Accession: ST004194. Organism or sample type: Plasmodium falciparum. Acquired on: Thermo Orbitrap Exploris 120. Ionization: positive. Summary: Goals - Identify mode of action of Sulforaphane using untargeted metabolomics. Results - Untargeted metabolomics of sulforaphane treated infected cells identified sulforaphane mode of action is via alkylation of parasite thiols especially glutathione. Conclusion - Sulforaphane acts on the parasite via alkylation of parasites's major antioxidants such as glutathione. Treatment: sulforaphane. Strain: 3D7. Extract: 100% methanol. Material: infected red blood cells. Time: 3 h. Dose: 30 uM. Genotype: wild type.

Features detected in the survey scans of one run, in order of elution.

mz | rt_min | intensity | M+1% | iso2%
411.189 | 14.38 | 1.8e6 | - | -
472.321 | 14.38 | 1.4e6 | - | -
88.076 | 14.38 | 1.3e6 | - | -
79.719 | 14.38 | 7.6e5 | - | -
234.840 | 14.38 | 2.8e5 | - | -
340.775 | 14.38 | 2.6e5 | - | -
266.135 | 14.40 | 4.8e5 | - | -
514.700 | 14.40 | 2.4e5 | - | -
131.122 | 14.40 | 2.2e5 | - | -
439.221 | 14.41 | 5.1e5 | - | -
538.744 | 14.41 | 2.5e5 | - | -
378.786 | 14.41 | 2.4e5 | - | -
360.236 | 14.43 | 3.2e5 | 35 | -
421.174 | 14.43 | 2.4e5 | - | -
491.801 | 14.45 | 6.5e5 | - | -
676.657 | 14.45 | 4.6e5 | - | -
476.744 | 14.45 | 4.6e5 | - | -
776.613 | 14.45 | 3.8e5 | - | -
640.699 | 14.45 | 2.8e5 | - | -
326.049 | 14.46 | 9.4e5 | 11 | 13
79.719 | 14.46 | 8.8e5 | - | -
232.842 | 14.46 | 8.4e5 | - | -
266.658 | 14.46 | 3.9e5 | - | -
412.193 | 14.46 | 3.9e5 | - | -
651.373 | 14.46 | 3.8e5 | - | -
79.831 | 14.46 | 3.2e5 | - | -
251.175 | 14.46 | 2.6e5 | - | -
267.129 | 14.46 | 2.6e5 | - | -
473.324 | 14.46 | 2.2e5 | - | -
314.788 | 14.48 | 1.6e6 | - | -
370.754 | 14.48 | 5.9e5 | - | -
779.792 | 14.48 | 2.4e5 | - | -
243.981 | 14.49 | 4.4e5 | - | -
252.049 | 14.49 | 2.9e5 | - | -
778.612 | 14.49 | 2.6e5 | - | -
876.569 | 14.49 | 2.3e5 | - | -
96.928 | 14.51 | 1.3e6 | - | -
638.701 | 14.54 | 4.8e5 | - | -
75.502 | 14.55 | 1.6e6 | - | -
214.647 | 14.55 | 6.3e5 | 19 | -
276.832 | 14.55 | 2.5e5 | - | -
714.893 | 14.55 | 2.2e5 | - | -
316.786 | 14.57 | 5.8e5 | - | -
414.744 | 14.57 | 4.6e5 | - | -
229.652 | 14.57 | 4.2e5 | - | -
340.272 | 14.57 | 3.9e5 | 40 | -
205.155 | 14.57 | 3.2e5 | - | -
372.752 | 14.57 | 2.6e5 | - | -
679.550 | 14.57 | 2.6e5 | - | -
878.568 | 14.57 | 2.4e5 | - | -
72.081 | 14.58 | 1.7e6 | - | -
376.788 | 14.58 | 4.5e5 | - | -
252.049 | 14.61 | 2.6e5 | - | -
576.700 | 14.63 | 3.0e5 | - | -
678.655 | 14.63 | 2.7e5 | - | -
614.657 | 14.63 | 2.5e5 | - | -
167.089 | 14.63 | 2.4e5 | - | -
179.630 | 14.66 | 9.0e5 | - | -
340.246 | 14.67 | 3.6e5 | - | -
243.158 | 14.67 | 2.7e5 | - | -
340.241 | 14.67 | 2.4e5 | - | -
75.502 | 14.72 | 1.9e6 | - | -
185.128 | 14.72 | 1.6e6 | - | -
146.165 | 14.72 | 9.9e5 | - | -
358.247 | 14.72 | 2.7e5 | - | -
340.273 | 14.75 | 4.4e5 | - | -
232.040 | 14.75 | 2.6e5 | - | -
72.044 | 14.77 | 6.5e5 | - | -
185.630 | 14.77 | 3.2e5 | - | -
368.243 | 14.77 | 2.6e5 | - | -
207.639 | 14.78 | 2.4e5 | - | -
118.123 | 14.81 | 1.2e6 | - | -
74.096 | 14.83 | 2.4e6 | - | -
298.814 | 14.84 | 3.9e5 | - | -
251.054 | 14.87 | 3.8e5 | - | -
160.901 | 14.89 | 3.9e5 | - | -
247.658 | 14.89 | 2.5e5 | - | -
117.139 | 14.90 | 7.1e5 | - | -
133.133 | 14.90 | 5.6e5 | - | -
340.246 | 14.90 | 4.6e5 | 41 | -
309.166 | 14.93 | 6.4e5 | - | -
372.249 | 14.93 | 5.8e5 | - | -
252.049 | 14.93 | 2.9e5 | - | -
180.105 | 14.95 | 4.2e5 | - | -
461.139 | 14.95 | 3.1e5 | - | -
88.076 | 14.96 | 1.0e6 | - | -
175.144 | 14.98 | 2.2e6 | 10 | -
351.250 | 14.98 | 9.9e5 | - | -
89.107 | 14.98 | 8.8e5 | - | -
106.086 | 14.98 | 7.4e5 | - | -
252.049 | 14.98 | 2.7e5 | - | -
100.112 | 14.99 | 5.7e5 | - | -
340.273 | 14.99 | 4.6e5 | 41 | -
298.187 | 15.01 | 1.2e6 | 13 | 5
188.176 | 15.01 | 3.2e5 | - | -
118.123 | 15.03 | 1.4e6 | - | -
229.182 | 15.03 | 2.5e5 | - | -
701.494 | 15.04 | 2.0e6 | 47 | -
476.329 | 15.04 | 6.2e5 | 20 | -
87.092 | 15.04 | 4.1e5 | - | -
252.163 | 15.06 | 1.6e6 | 28 | -
351.752 | 15.06 | 4.6e5 | - | -
189.164 | 15.06 | 3.9e5 | - | -
189.154 | 15.07 | 5.6e5 | - | -
136.079 | 15.07 | 4.0e5 | - | -
167.089 | 15.07 | 3.0e5 | - | -
227.168 | 15.07 | 2.9e5 | - | -
475.326 | 15.09 | 2.3e6 | - | -
432.307 | 15.10 | 2.0e6 | 25 | -
724.570 | 15.10 | 1.7e6 | 42 | -
418.291 | 15.10 | 1.6e6 | 21 | -
75.502 | 15.10 | 1.4e6 | - | -
130.086 | 15.10 | 8.2e5 | - | -
190.157 | 15.10 | 4.4e5 | - | -
475.873 | 15.10 | 2.8e5 | - | -
105.104 | 15.12 | 3.8e5 | - | -
556.443 | 15.13 | 3.8e5 | 23 | -
189.167 | 15.13 | 2.3e5 | - | -
340.247 | 15.15 | 3.8e5 | - | -
337.899 | 15.21 | 1.5e6 | - | -
340.276 | 15.21 | 2.3e5 | - | -
86.096 | 15.21 | 2.3e5 | - | -
342.854 | 15.23 | 3.1e5 | - | -
227.168 | 15.24 | 2.8e5 | - | -
212.089 | 15.24 | 2.6e5 | - | -
133.097 | 15.26 | 1.4e6 | - | -
88.076 | 15.26 | 9.6e5 | - | -
272.233 | 15.26 | 8.9e5 | 16 | -
180.105 | 15.26 | 5.2e5 | - | -
229.182 | 15.26 | 2.3e5 | - | -
72.044 | 15.27 | 8.5e5 | - | -
88.112 | 15.27 | 2.9e5 | - | -
310.075 | 15.30 | 4.9e5 | - | -
234.077 | 15.32 | 9.8e5 | - | -
300.265 | 15.32 | 3.2e5 | - | -
194.085 | 15.32 | 2.5e5 | - | -
116.071 | 15.33 | 1.9e6 | 7 | -
115.087 | 15.33 | 7.2e5 | - | -
395.215 | 15.33 | 3.2e5 | - | -
344.185 | 15.33 | 2.7e5 | - | -
167.089 | 15.36 | 2.3e5 | - | -
195.123 | 15.38 | 4.3e5 | - | -
212.089 | 15.38 | 3.0e5 | - | -
308.091 | 15.39 | 3.6e5 | - | -
278.862 | 15.39 | 2.9e5 | - | -
519.814 | 15.42 | 3.5e5 | - | -
497.832 | 15.42 | 2.5e5 | - | -
74.096 | 15.44 | 2.3e6 | - | -
514.859 | 15.44 | 8.5e5 | - | -
274.959 | 15.44 | 3.2e5 | - | -
212.103 | 15.44 | 2.5e5 | - | -
262.888 | 15.46 | 1.1e6 | - | -
184.073 | 15.46 | 7.8e5 | - | -
284.870 | 15.49 | 2.8e5 | - | -
161.128 | 15.50 | 4.3e5 | - | -
118.086 | 15.59 | 1.8e6 | - | -
72.081 | 15.59 | 1.1e6 | - | -
74.096 | 15.61 | 2.2e6 | - | -
74.096 | 15.69 | 2.0e6 | - | -
267.108 | 15.69 | 2.4e5 | - | -
147.109 | 15.73 | 2.4e5 | - | -
147.109 | 15.75 | 3.0e5 | - | -
191.077 | 15.75 | 2.9e5 | - | -
434.199 | 15.78 | 1.4e6 | 13 | 9
293.218 | 15.78 | 4.4e5 | 14 | -
315.188 | 15.78 | 3.4e5 | 17 | 13
102.091 | 15.78 | 3.2e5 | - | -
212.089 | 15.78 | 3.1e5 | - | -
189.135 | 15.79 | 5.6e5 | 11 | -
129.102 | 15.79 | 5.3e5 | - | -
169.095 | 15.81 | 4.9e5 | - | -
148.110 | 15.81 | 3.1e5 | - | -
423.183 | 15.84 | 2.2e5 | - | -
250.051 | 15.93 | 7.3e5 | 9 | -
72.081 | 15.95 | 1.3e6 | - | -
118.086 | 15.98 | 2.0e6 | - | -
280.121 | 15.98 | 2.4e5 | - | -
104.071 | 16.02 | 9.6e5 | - | -
212.089 | 16.05 | 2.7e5 | - | -
72.081 | 16.07 | 1.4e6 | - | -
166.089 | 16.09 | 1.9e6 | - | -
123.055 | 16.09 | 1.5e6 | - | -
90.055 | 16.09 | 4.1e5 | - | -
104.071 | 16.10 | 9.6e5 | - | -
166.089 | 16.13 | 2.0e6 | - | -
97.991 | 16.16 | 2.5e5 | - | -
238.099 | 16.19 | 4.0e5 | - | -
118.086 | 16.21 | 2.2e6 | - | -
123.040 | 16.21 | 3.2e5 | - | -
72.081 | 16.24 | 1.3e6 | - | -
194.084 | 16.24 | 2.6e5 | - | -
102.055 | 16.26 | 7.2e5 | - | -
166.089 | 16.29 | 1.9e6 | - | -
171.113 | 16.29 | 1.5e6 | - | -
171.113 | 16.35 | 1.6e6 | - | -
123.055 | 16.35 | 1.6e6 | - | -
104.071 | 16.35 | 1.2e6 | - | -
102.055 | 16.35 | 7.5e5 | - | -
100.112 | 16.35 | 5.8e5 | - | -
118.086 | 16.37 | 2.3e6 | - | -
171.113 | 16.40 | 1.7e6 | - | -
76.076 | 16.40 | 5.3e5 | - | -
118.086 | 16.43 | 2.3e6 | - | -
123.055 | 16.50 | 1.8e6 | - | -
88.076 | 16.50 | 1.1e6 | - | -
175.112 | 16.50 | 2.9e5 | - | -
166.089 | 16.52 | 1.9e6 | - | -
175.113 | 16.52 | 4.3e5 | - | -
102.055 | 16.53 | 8.6e5 | - | -
460.338 | 16.53 | 2.6e5 | - | -
104.071 | 16.61 | 1.2e6 | 5 | -
600.405 | 16.61 | 5.7e5 | - | -
72.081 | 16.63 | 1.5e6 | - | -
175.124 | 16.63 | 8.8e5 | - | -
76.076 | 16.63 | 5.9e5 | - | -
145.133 | 16.64 | 4.6e5 | - | -
212.086 | 16.64 | 3.1e5 | - | -
176.116 | 16.66 | 1.5e6 | - | -
349.231 | 16.66 | 1.1e6 | 15 | -
462.205 | 16.66 | 8.7e5 | 15 | 9
130.097 | 16.66 | 8.1e5 | - | -
597.295 | 16.66 | 3.2e5 | - | -
375.240 | 16.66 | 2.7e5 | - | -
70.065 | 16.66 | 2.4e5 | - | -
158.092 | 16.67 | 7.1e5 | - | -
146.165 | 16.67 | 2.6e5 | - | -
72.081 | 16.69 | 1.4e6 | - | -
88.076 | 16.69 | 1.0e6 | - | -
157.108 | 16.69 | 3.2e5 | - | -
116.071 | 16.70 | 1.1e6 | - | -
175.115 | 16.70 | 1.1e6 | - | -
212.088 | 16.70 | 6.6e5 | - | -
197.101 | 16.70 | 3.8e5 | - | -
112.087 | 16.70 | 3.5e5 | - | -
127.098 | 16.72 | 4.2e5 | - | -
175.125 | 16.72 | 3.5e5 | - | -
70.065 | 16.72 | 3.1e5 | - | -
168.069 | 16.72 | 2.5e5 | - | -
175.115 | 16.75 | 6.3e5 | - | -
91.095 | 16.78 | 3.5e5 | - | -
212.089 | 16.79 | 7.2e5 | - | -
239.139 | 16.83 | 7.1e5 | 14 | -
186.124 | 16.86 | 3.9e5 | - | -
241.155 | 16.89 | 4.3e5 | - | -
194.084 | 16.89 | 4.1e5 | - | -
123.055 | 16.90 | 2.0e6 | - | -
72.081 | 16.90 | 1.4e6 | - | -
104.071 | 16.90 | 1.3e6 | - | -
212.089 | 16.92 | 7.1e5 | - | -
128.082 | 16.93 | 3.6e5 | - | -
301.179 | 16.93 | 2.9e5 | - | -
146.081 | 16.96 | 2.7e5 | - | -
171.113 | 16.98 | 2.3e6 | - | -
104.071 | 16.99 | 1.3e6 | - | -
102.055 | 16.99 | 1.2e6 | - | -
88.076 | 17.03 | 1.1e6 | - | -
289.097 | 17.06 | 6.7e5 | - | -
166.089 | 17.09 | 1.4e6 | - | -
104.071 | 17.09 | 1.3e6 | - | -
212.089 | 17.09 | 7.3e5 | - | -
102.055 | 17.10 | 1.3e6 | - | -
122.081 | 17.13 | 7.5e5 | - | -
212.100 | 17.17 | 8.0e5 | - | -
213.095 | 17.17 | 7.4e5 | - | -
186.124 | 17.17 | 4.9e5 | - | -
284.197 | 17.17 | 4.8e5 | - | -
255.097 | 17.17 | 2.9e5 | - | -
257.150 | 17.17 | 2.7e5 | - | -
190.107 | 17.17 | 2.5e5 | - | -
166.089 | 17.18 | 1.6e6 | - | -
100.039 | 17.18 | 2.5e5 | - | -
299.712 | 17.20 | 2.3e5 | 35 | -
245.186 | 17.23 | 3.3e5 | - | -
212.088 | 17.24 | 1.0e6 | - | -
128.071 | 17.24 | 7.7e5 | 10 | -
289.093 | 17.24 | 4.1e5 | - | -
102.055 | 17.26 | 1.4e6 | - | -
115.123 | 17.32 | 3.4e5 | - | -
72.044 | 17.37 | 4.5e5 | - | -
214.099 | 17.38 | 6.9e5 | - | -
83.060 | 17.38 | 3.2e5 | - | -
290.089 | 17.41 | 7.0e5 | - | -
76.076 | 17.41 | 5.9e5 | - | -
89.107 | 17.41 | 4.2e5 | - | -
212.090 | 17.43 | 9.0e5 | - | -
257.153 | 17.46 | 1.3e6 | - | -
166.089 | 17.47 | 1.6e6 | - | -
72.081 | 17.47 | 1.4e6 | - | -
97.076 | 17.47 | 2.6e5 | - | -
102.055 | 17.49 | 1.7e6 | 5 | -
413.790 | 17.49 | 4.7e5 | - | -
186.124 | 17.49 | 4.3e5 | - | -
213.092 | 17.49 | 2.6e5 | - | -
212.106 | 17.54 | 2.5e5 | - | -
84.044 | 17.58 | 2.2e5 | - | -
212.102 | 17.62 | 1.0e6 | - | -
212.089 | 17.62 | 9.1e5 | - | -
307.212 | 17.62 | 6.9e5 | - | -
194.084 | 17.62 | 4.8e5 | - | -
102.055 | 17.66 | 1.6e6 | - | -
250.051 | 17.66 | 7.6e5 | - | -
212.103 | 17.68 | 5.8e5 | - | -
234.077 | 17.69 | 1.3e6 | - | -
412.797 | 17.69 | 5.4e5 | - | -
311.185 | 17.69 | 4.5e5 | - | -
356.243 | 17.69 | 3.2e5 | - | -
307.714 | 17.69 | 2.4e5 | - | -
104.071 | 17.71 | 1.7e6 | - | -
223.096 | 17.71 | 1.0e6 | - | -
166.050 | 17.71 | 6.0e5 | - | -
74.060 | 17.71 | 6.0e5 | - | -
239.128 | 17.71 | 3.1e5 | - | -
211.108 | 17.71 | 3.0e5 | - | -
183.065 | 17.71 | 2.6e5 | - | -
165.055 | 17.71 | 2.5e5 | - | -
221.117 | 17.71 | 2.4e5 | - | -
310.075 | 17.71 | 2.4e5 | - | -
538.385 | 17.71 | 2.3e5 | - | -
203.107 | 17.71 | 2.3e5 | - | -
226.180 | 17.72 | 2.1e6 | - | -
340.248 | 17.72 | 1.4e6 | 16 | -
277.180 | 17.72 | 9.0e5 | - | -
212.090 | 17.72 | 8.0e5 | - | -
459.272 | 17.72 | 5.1e5 | - | -
289.249 | 17.72 | 3.4e5 | - | -
295.190 | 17.72 | 3.2e5 | - | -
420.296 | 17.72 | 3.2e5 | 46 | -
139.050 | 17.72 | 2.8e5 | - | -
547.324 | 17.75 | 2.6e5 | - | -
308.091 | 17.77 | 4.1e5 | - | -
268.154 | 17.77 | 3.8e5 | - | -
149.023 | 17.78 | 1.7e6 | - | -
227.167 | 17.78 | 1.1e6 | - | -
415.246 | 17.78 | 4.6e5 | - | -
198.185 | 17.78 | 3.5e5 | - | -
348.217 | 17.78 | 2.8e5 | - | -
316.285 | 17.78 | 2.8e5 | - | -
616.177 | 17.80 | 2.0e6 | - | -
327.008 | 17.80 | 1.9e6 | - | -
324.217 | 17.80 | 1.6e6 | 24 | -
243.207 | 17.80 | 1.2e6 | - | -
228.196 | 17.80 | 1.0e6 | - | -
177.055 | 17.80 | 7.9e5 | - | -
542.395 | 17.80 | 7.2e5 | 40 | -
158.154 | 17.80 | 6.7e5 | - | -
343.154 | 17.80 | 6.3e5 | - | -
254.175 | 17.80 | 5.9e5 | - | -
288.253 | 17.80 | 4.8e5 | - | -
173.165 | 17.80 | 4.8e5 | - | -
247.227 | 17.80 | 4.7e5 | - | -
199.181 | 17.80 | 4.6e5 | - | -
199.169 | 17.80 | 4.1e5 | - | -
100.076 | 17.80 | 4.1e5 | - | -
205.086 | 17.80 | 3.9e5 | - | -
255.232 | 17.80 | 3.7e5 | - | -
254.248 | 17.80 | 3.3e5 | - | -
413.298 | 17.80 | 3.1e5 | - | -
192.138 | 17.81 | 2.0e6 | - | -
230.248 | 17.81 | 1.1e6 | - | -
413.289 | 17.81 | 1.0e6 | - | -
208.170 | 17.81 | 1.0e6 | - | -
238.180 | 17.81 | 1.0e6 | - | -
394.315 | 17.81 | 9.7e5 | - | -
323.269 | 17.81 | 9.3e5 | - | -
290.186 | 17.81 | 9.3e5 | - | -
197.128 | 17.81 | 8.6e5 | - | -
244.191 | 17.81 | 7.8e5 | - | -
526.372 | 17.81 | 7.1e5 | - | -
194.118 | 17.81 | 7.1e5 | - | -
253.191 | 17.81 | 6.9e5 | - | -
280.264 | 17.81 | 6.8e5 | - | -
235.180 | 17.81 | 6.7e5 | - | -
303.207 | 17.81 | 6.3e5 | - | -
145.097 | 17.81 | 5.9e5 | - | -
163.075 | 17.81 | 5.8e5 | - | -
388.212 | 17.81 | 5.6e5 | - | -
212.165 | 17.81 | 5.2e5 | - | -
250.180 | 17.81 | 5.1e5 | - | -
224.165 | 17.81 | 4.6e5 | - | -
275.175 | 17.81 | 4.6e5 | - | -
236.165 | 17.81 | 4.3e5 | - | -
372.066 | 17.81 | 4.3e5 | - | -
411.322 | 17.81 | 4.3e5 | - | -
353.207 | 17.81 | 4.2e5 | - | -
270.243 | 17.81 | 4.2e5 | - | -
297.160 | 17.81 | 3.3e5 | - | -
343.332 | 17.81 | 3.2e5 | - | -
350.327 | 17.81 | 2.8e5 | - | -
196.133 | 17.81 | 2.7e5 | - | -
314.269 | 17.81 | 2.5e5 | - | -
550.218 | 17.81 | 2.2e5 | - | -
329.005 | 17.83 | 1.9e6 | - | -
428.276 | 17.83 | 1.6e6 | 25 | -
383.218 | 17.83 | 1.5e6 | - | -
222.149 | 17.83 | 1.4e6 | - | -
228.150 | 17.83 | 1.2e6 | - | -
365.207 | 17.83 | 7.7e5 | - | -
223.180 | 17.83 | 7.0e5 | - | -
234.185 | 17.83 | 6.8e5 | - | -
291.253 | 17.83 | 6.6e5 | - | -
